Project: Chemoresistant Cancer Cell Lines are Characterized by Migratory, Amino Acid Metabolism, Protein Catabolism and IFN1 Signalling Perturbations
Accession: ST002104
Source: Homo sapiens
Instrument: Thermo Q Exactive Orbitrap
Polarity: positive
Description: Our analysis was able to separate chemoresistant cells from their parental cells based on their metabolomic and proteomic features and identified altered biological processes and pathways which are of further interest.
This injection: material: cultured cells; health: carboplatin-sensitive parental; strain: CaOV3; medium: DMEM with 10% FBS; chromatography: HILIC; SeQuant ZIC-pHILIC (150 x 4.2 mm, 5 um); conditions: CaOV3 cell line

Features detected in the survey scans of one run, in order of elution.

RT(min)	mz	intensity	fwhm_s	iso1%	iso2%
11.95	1222.481	1.3e6	11	-	-
11.96	175.072	1.5e6	11	-	-
11.96	245.150	9.2e5	17	-	-
11.98	332.145	2.7e6	27	-	-
11.98	344.255	2.3e6	26	-	-
11.98	337.087	1.5e6	22	-	-
11.98	443.137	1.4e6	13	40	84
11.98	1070.042	1.1e6	5	-	-
11.98	275.039	1.1e6	14	-	-
11.98	571.425	1.1e6	9	-	-
11.99	328.106	3.4e6	32	-	-
11.99	1069.293	2.0e6	7	-	-
11.99	144.994	1.1e6	12	-	-
12.01	191.029	1.9e6	18	-	-
12.01	300.106	1.3e6	14	-	-
12.01	118.737	1.3e6	13	-	-
12.02	350.087	2.9e6	22	-	-
12.02	96.081	1.2e6	18	-	-
12.02	950.487	1.1e6	11	-	-
12.02	442.137	1.0e6	7	-	-
12.04	244.094	2.0e6	15	-	-
12.05	570.422	2.5e6	27	-	-
12.05	348.085	1.0e6	13	-	-
12.05	103.051	9.8e5	13	-	-
12.07	329.174	4.1e6	25	-	-
12.07	133.061	3.7e6	13	-	-
12.07	156.102	3.6e6	14	-	-
12.07	416.156	2.6e6	14	-	-
12.07	170.085	1.0e6	10	-	-
12.07	490.313	9.4e5	11	-	-
12.08	159.113	5.4e6	20	-	-
12.08	415.157	4.1e6	11	-	-
12.08	353.175	2.7e6	11	-	-
12.08	951.155	2.0e6	11	-	-
12.08	530.237	2.0e6	12	-	-
12.08	209.017	1.9e6	16	-	-
12.08	155.043	1.2e6	12	-	-
12.10	118.122	7.0e6	13	-	-
12.10	413.158	6.7e6	14	-	-
12.10	221.035	5.6e6	15	-	-
12.10	468.163	4.2e6	15	27	-
12.10	118.067	4.1e6	4	-	-
12.10	118.060	1.2e6	22	-	-
12.10	320.060	9.5e5	7	-	-
12.11	117.439	3.7e6	8	-	-
12.11	118.739	3.7e6	9	-	-
12.11	414.158	3.6e6	12	-	-
12.11	140.068	2.7e6	13	-	-
12.11	250.140	1.7e6	12	-	-
12.11	418.154	1.4e6	12	-	-
12.11	115.050	1.1e6	10	-	-
12.11	299.076	1.0e6	11	-	-
12.13	235.093	1.8e6	10	-	-
12.13	436.140	1.3e6	9	-	-
12.14	241.155	2.6e6	83	-	-
12.14	532.236	1.0e6	9	-	-
12.14	262.053	9.4e5	17	-	-
12.16	235.165	4.2e6	15	-	-
12.18	162.050	2.8e6	12	-	-
12.18	223.033	2.3e6	16	-	-
12.18	318.061	1.9e6	13	-	-
12.18	203.053	1.8e6	8	-	-
12.18	702.495	1.6e6	26	-	-
12.18	390.191	1.5e6	7	-	-
12.18	257.147	1.3e6	15	-	-
12.18	118.737	1.0e6	7	-	-
12.19	204.030	3.9e6	11	-	-
12.19	273.050	2.9e6	16	-	-
12.19	131.082	2.5e6	17	-	-
12.21	207.019	3.6e6	21	-	-
12.21	1069.920	1.7e6	9	-	-
12.21	202.069	1.7e6	18	-	-
12.21	398.799	1.4e6	8	-	-
12.21	173.137	1.4e6	22	-	-
12.22	118.054	7.0e6	5	-	-
12.22	189.124	6.8e6	19	-	-
12.22	170.100	1.1e6	16	-	-
12.24	127.051	5.4e6	15	-	-
12.24	118.122	4.4e6	3	-	-
12.24	350.156	1.3e6	8	-	-
12.25	366.116	5.2e6	11	-	-
12.25	116.101	1.7e6	7	-	-
12.27	274.092	1.3e6	17	-	-
12.30	242.115	3.1e6	19	-	-
12.30	950.818	2.9e6	15	-	-
12.30	1222.191	1.5e6	8	-	-
12.30	341.765	1.1e6	7	-	-
12.31	212.086	1.3e6	8	-	-
12.33	116.051	6.3e6	8	-	-
12.33	337.161	2.1e6	9	-	-
12.33	951.153	1.5e6	5	-	-
12.33	141.113	1.4e6	7	-	-
12.36	697.538	1.1e6	21	-	-
12.37	229.155	6.2e6	18	-	-
12.37	1069.422	2.5e6	8	-	-
12.37	168.066	1.2e6	9	-	-
12.39	253.116	6.0e6	11	-	-
12.39	192.075	1.7e6	12	-	-
12.39	445.165	1.1e6	16	-	-
12.40	368.179	2.9e6	9	-	-
12.40	237.148	2.1e6	14	-	-
12.40	390.162	1.9e6	10	-	-
12.40	92.058	1.1e6	34	-	-
12.42	344.101	2.7e6	15	-	-
12.42	121.081	1.5e6	21	-	-
12.43	950.929	3.0e6	7	-	-
12.43	173.092	1.7e6	18	-	-
12.43	488.297	1.5e6	13	-	-
12.45	160.034	3.9e6	14	-	-
12.45	950.710	3.0e6	6	-	-
12.45	309.950	2.9e6	23	-	-
12.46	160.097	4.7e6	25	-	-
12.46	116.706	3.7e6	13	-	-
12.46	115.441	3.5e6	11	-	-
12.46	275.099	1.4e6	10	-	-
12.48	157.097	3.1e6	23	-	-
12.48	205.003	2.1e6	22	-	-
12.49	342.239	7.1e6	18	25	-
12.49	116.035	6.9e6	10	-	-
12.49	116.093	2.3e6	7	-	-
12.49	246.030	1.1e6	16	-	-
12.51	498.281	1.4e6	6	-	-
12.51	159.096	1.2e6	8	-	-
12.54	221.017	6.1e6	22	-	-
12.54	307.952	2.4e6	20	-	-
12.55	950.596	2.3e6	6	-	-
12.55	201.576	2.3e6	22	-	-
12.55	106.086	1.0e6	5	-	-
12.57	128.953	2.0e6	9	-	-
12.57	298.096	1.9e6	17	-	-
12.58	194.118	2.4e6	15	-	-
12.58	115.443	1.1e6	4	-	-
12.60	121.966	3.7e6	37	-	-
12.60	244.094	3.3e6	12	-	-
12.60	951.041	3.0e6	11	-	-
12.60	453.845	2.2e6	28	-	-
12.60	196.884	1.2e6	6	-	-
12.60	340.281	1.1e6	10	-	-
12.61	224.128	3.4e6	71	-	-
12.61	234.918	3.4e6	17	-	-
12.61	283.819	1.4e6	13	-	-
12.61	212.084	1.1e6	10	-	-
12.63	233.124	6.0e6	12	-	-
12.63	116.088	3.2e6	8	-	-
12.63	411.780	2.7e6	16	-	-
12.63	116.094	1.9e6	10	-	-
12.63	248.124	1.5e6	14	-	-
12.63	502.711	1.4e6	8	-	-
12.65	162.094	7.3e6	6	-	-
12.65	147.115	2.0e6	15	-	-
12.65	247.058	1.3e6	13	-	-
12.65	323.850	1.2e6	7	-	-
12.66	163.110	5.9e6	20	-	-
12.66	161.130	1.3e6	8	-	-
12.66	248.027	1.2e6	12	-	-
12.68	413.778	4.9e6	22	-	-
12.68	194.886	3.6e6	19	-	-
12.68	374.237	2.5e6	15	-	-
12.68	161.092	1.4e6	33	-	-
12.68	281.820	1.1e6	15	-	-
12.69	198.089	3.7e6	16	-	-
12.69	222.097	2.2e6	13	-	-
12.69	681.517	2.1e6	134	-	-
12.69	144.994	1.6e6	5	-	-
12.69	417.775	1.5e6	7	-	-
12.69	277.090	1.3e6	9	-	-
12.71	214.091	7.3e6	13	-	-
12.71	162.124	7.3e6	16	-	-
12.71	471.374	3.2e6	69	-	-
12.71	134.081	2.7e6	13	-	-
12.71	113.035	2.0e6	7	-	-
12.71	325.849	1.6e6	29	-	-
12.71	697.539	1.5e6	27	-	-
12.71	102.091	1.3e6	21	-	-
12.71	297.144	1.1e6	6	-	-
12.71	534.123	1.0e6	7	-	-
12.72	252.108	3.9e6	13	-	-
12.72	162.164	3.0e6	4	-	-
12.72	664.116	2.9e6	37	-	-
12.72	314.135	1.9e6	9	-	-
12.72	189.123	1.4e6	9	-	-
12.72	257.074	1.0e6	22	-	-
12.72	147.978	1.0e6	18	-	-
12.72	211.145	1.0e6	5	-	-
12.74	393.169	5.6e6	11	-	-
12.74	332.146	4.3e6	11	-	-
12.74	115.050	4.1e6	11	-	-
12.74	205.119	2.8e6	14	-	-
12.74	85.028	1.2e6	18	-	-
12.75	182.050	3.4e6	5	-	-
12.75	145.105	2.0e6	23	-	-
12.75	224.059	1.7e6	10	-	-
12.75	90.055	1.0e6	7	-	-
12.75	384.150	1.0e6	35	-	-
12.75	235.129	9.4e5	8	-	-
12.77	304.100	3.5e6	18	-	-
12.77	155.043	3.3e6	9	-	-
12.77	951.261	1.3e6	7	-	-
12.78	271.014	2.4e6	5	-	-
12.78	424.069	1.1e6	13	-	-
12.78	312.111	1.1e6	14	-	-
12.80	363.155	7.3e6	13	25	-
12.80	162.166	3.1e6	11	-	-
12.80	150.059	2.0e6	13	-	-
12.80	596.076	1.9e6	14	-	-
12.80	951.152	1.6e6	6	-	-
12.80	95.061	1.2e6	51	-	-
12.80	386.141	9.4e5	14	-	-
12.81	162.090	6.5e6	9	-	-
12.81	107.049	3.0e6	14	-	-
12.81	223.108	3.0e6	18	-	-
12.81	367.119	2.1e6	18	-	-
12.81	1069.915	1.4e6	5	-	-
12.81	761.192	1.4e6	17	-	-
12.81	120.057	1.1e6	13	-	-
12.84	118.065	4.8e6	15	-	-
12.84	182.103	4.7e6	15	-	-
12.84	137.060	1.4e6	8	-	-
12.84	437.133	1.2e6	10	-	-
12.86	91.054	2.6e6	13	-	-
12.86	121.065	2.5e6	14	-	-
12.86	950.598	2.2e6	11	-	-
12.86	148.047	1.9e6	15	-	-
12.86	408.249	1.2e6	12	-	-
12.86	212.087	1.1e6	6	-	-
12.87	192.108	4.8e6	15	-	-
12.87	101.060	1.2e6	17	-	-
12.87	786.598	1.1e6	7	-	-
12.87	95.049	9.5e5	11	-	-
12.89	162.136	4.7e6	14	-	-
12.89	182.108	4.3e6	10	-	-
12.89	162.085	3.8e6	6	-	-
12.89	168.049	1.4e6	19	-	-
12.90	372.103	1.6e6	20	-	-
12.90	149.027	1.1e6	14	-	-
12.92	247.129	2.1e6	13	-	-
12.93	167.057	1.8e6	16	-	-
12.95	129.055	5.3e6	18	-	-
12.95	164.092	2.2e6	17	-	-
12.95	381.101	1.0e6	15	-	-
12.95	239.150	9.3e5	11	-	-
12.96	505.128	2.2e6	7	-	-
12.96	210.017	1.1e6	11	-	-
12.98	262.128	4.7e6	14	-	-
12.98	147.065	4.4e6	19	-	-
12.98	540.144	1.9e6	12	29	-
12.98	951.041	1.5e6	11	-	-
12.98	1069.797	1.3e6	10	-	-
12.99	359.069	5.4e6	11	19	-
12.99	176.061	1.7e6	19	-	-
12.99	527.109	1.1e6	9	-	-
12.99	402.118	9.4e5	21	-	-
13.01	381.051	2.5e6	9	-	-
13.01	1069.671	1.2e6	21	-	-
13.01	760.583	1.1e6	26	-	-
13.01	232.056	9.4e5	9	-	-
13.02	394.085	1.9e6	18	-	-
13.04	310.096	1.8e6	12	-	-
13.04	144.993	1.3e6	22	-	-
13.04	310.113	1.1e6	16	-	-
13.05	169.047	7.0e6	14	7	-
13.05	213.011	5.1e6	11	-	-
13.05	244.079	5.1e6	16	-	-
13.05	314.085	3.3e6	14	-	-
13.07	197.090	6.3e6	26	-	-
13.07	274.092	5.3e6	18	15	-
13.07	406.132	4.8e6	18	16	-
13.07	253.003	1.3e6	11	-	-
13.08	385.132	3.3e6	28	-	-
13.08	156.102	2.4e6	15	-	-
13.08	220.064	1.9e6	10	-	-
13.08	131.082	1.5e6	18	-	-
13.08	255.134	1.2e6	15	-	-
13.10	229.118	6.9e6	44	14	-
13.10	244.129	2.2e6	10	-	-
13.10	170.058	1.9e6	15	-	-
13.10	277.089	1.6e6	14	-	-
13.10	951.263	1.4e6	13	-	-
13.10	401.214	1.3e6	28	-	-
13.10	332.562	1.3e6	13	-	-
13.10	190.108	1.3e6	21	-	-
13.10	426.150	1.3e6	8	-	-
13.10	201.576	1.2e6	19	-	-
13.10	318.975	1.1e6	8	-	-
13.11	202.069	4.2e6	17	-	-
13.11	197.103	2.7e6	16	-	-
13.11	212.088	1.8e6	8	-	-
13.11	241.130	1.6e6	12	-	-
13.11	380.135	1.0e6	10	-	-
13.13	248.027	2.9e6	15	-	-
13.13	320.077	2.0e6	15	-	-
13.13	344.090	1.6e6	15	-	-
13.13	391.171	1.6e6	10	-	-
13.13	323.850	1.4e6	26	-	-
13.13	777.600	1.3e6	5	-	-
13.13	290.209	1.2e6	16	-	-
13.13	129.066	1.0e6	17	-	-
13.13	106.086	1.0e6	23	-	-
13.13	189.087	9.5e5	24	-	-
13.14	564.197	3.4e6	23	-	-
13.14	156.077	1.6e6	23	-	-
13.14	214.100	1.4e6	40	-	-
13.14	341.763	1.3e6	30	-	-
13.14	149.100	1.2e6	23	-	-
13.14	950.596	1.2e6	15	-	-
13.14	233.063	9.3e5	19	-	-
13.16	144.970	1.6e6	27	-	-
13.17	130.967	2.9e6	37	-	-
13.17	130.086	1.7e6	30	-	-
13.17	276.196	9.2e5	30	-	-
13.19	413.778	5.6e6	30	13	62
13.19	318.130	4.7e6	18	-	-
13.19	202.083	3.0e6	15	-	-
13.19	950.819	1.9e6	7	-	-
13.19	208.118	1.8e6	27	-	-
13.19	168.065	1.8e6	35	-	-
13.19	565.200	1.2e6	23	-	-
13.20	281.821	1.2e6	16	-	-
13.20	129.102	1.1e6	17	-	-
13.22	105.954	5.3e6	44	-	-
13.22	86.096	1.2e6	6	-	-
13.22	411.039	1.1e6	24	-	-
13.22	144.966	9.3e5	13	-	-
13.23	322.107	5.1e6	15	16	-
13.23	279.119	2.0e6	16	-	-
13.23	950.929	1.9e6	5	-	-
13.23	284.106	1.6e6	19	-	-
13.23	144.994	1.5e6	18	-	-
13.23	218.077	1.2e6	6	-	-
13.23	362.083	1.1e6	15	-	-
13.25	192.888	3.6e6	31	-	-
13.25	124.087	2.4e6	31	-	-
13.25	328.842	1.4e6	26	-	-
13.25	248.113	1.3e6	6	-	-
13.25	349.265	9.8e5	31	-	-
13.26	269.040	4.2e6	13	8	-
13.26	144.960	2.0e6	5	-	-
13.26	291.022	1.4e6	15	-	-
13.26	141.114	1.2e6	63	-	-
13.28	145.002	1.4e6	12	-	-
13.28	227.677	9.8e5	21	-	-
13.29	341.262	6.1e6	33	-	-
13.29	143.082	2.0e6	14	-	-
13.29	283.818	1.5e6	38	-	-
13.31	258.155	2.0e6	11	-	-
13.31	88.076	1.6e6	15	-	-
13.32	204.087	4.0e6	37	-	-
13.32	375.151	1.1e6	19	-	-
13.34	331.111	2.5e6	24	-	-
13.34	333.570	2.0e6	13	-	-
13.34	144.994	1.7e6	14	-	-
13.34	86.096	1.6e6	5	-	-
13.34	196.074	1.2e6	28	-	-
13.34	144.973	1.1e6	25	-	-
13.36	666.132	7.0e6	15	26	-
13.36	236.917	3.1e6	33	-	-
13.36	411.780	2.8e6	35	-	-
13.36	688.113	2.4e6	14	-	-
13.36	112.087	2.3e6	73	-	-
13.36	147.076	1.1e6	28	-	-
13.36	186.076	1.0e6	39	-	-
13.36	417.775	1.0e6	29	-	-
13.36	258.224	9.3e5	9	-	-
13.37	104.107	2.7e6	9	-	-
13.37	167.081	9.7e5	25	-	-
13.39	502.711	1.5e6	24	-	-
13.39	168.077	1.2e6	40	-	-
13.39	98.984	9.8e5	12	-	-
13.40	147.984	4.4e6	48	-	-
13.40	258.170	1.3e6	5	-	-
13.40	146.165	1.3e6	49	-	-
13.40	442.900	1.0e6	10	-	-
13.40	170.100	9.5e5	5	-	-
13.42	325.849	1.6e6	27	-	-
13.42	375.198	1.5e6	15	-	-
13.42	168.057	1.2e6	19	-	-
13.42	144.998	1.1e6	6	-	-
13.43	258.162	3.0e6	6	-	-
13.43	86.096	2.3e6	9	-	-
13.43	258.000	1.9e6	6	-	-
13.43	203.103	1.4e6	17	-	-
13.43	354.128	1.2e6	11	-	-
13.43	171.077	1.2e6	12	-	-
13.43	830.041	1.1e6	14	-	-
13.43	163.060	1.0e6	20	-	-
13.43	275.135	1.0e6	15	-	-
13.45	198.097	7.0e6	18	-	-
13.45	132.066	1.4e6	19	-	-
13.46	362.241	1.6e6	18	-	-
13.46	167.049	1.5e6	14	-	-
13.46	280.051	1.0e6	5	-	-
13.46	366.133	9.4e5	13	-	-
13.48	370.013	1.6e6	40	-	-
13.49	149.027	6.5e6	16	-	-
13.49	250.010	1.9e6	15	-	-
13.49	385.150	1.4e6	15	-	-
13.49	258.213	1.3e6	12	-	-
13.51	210.017	5.0e6	15	-	-
13.51	236.150	4.4e6	15	-	-
13.51	681.514	1.2e6	5	-	-
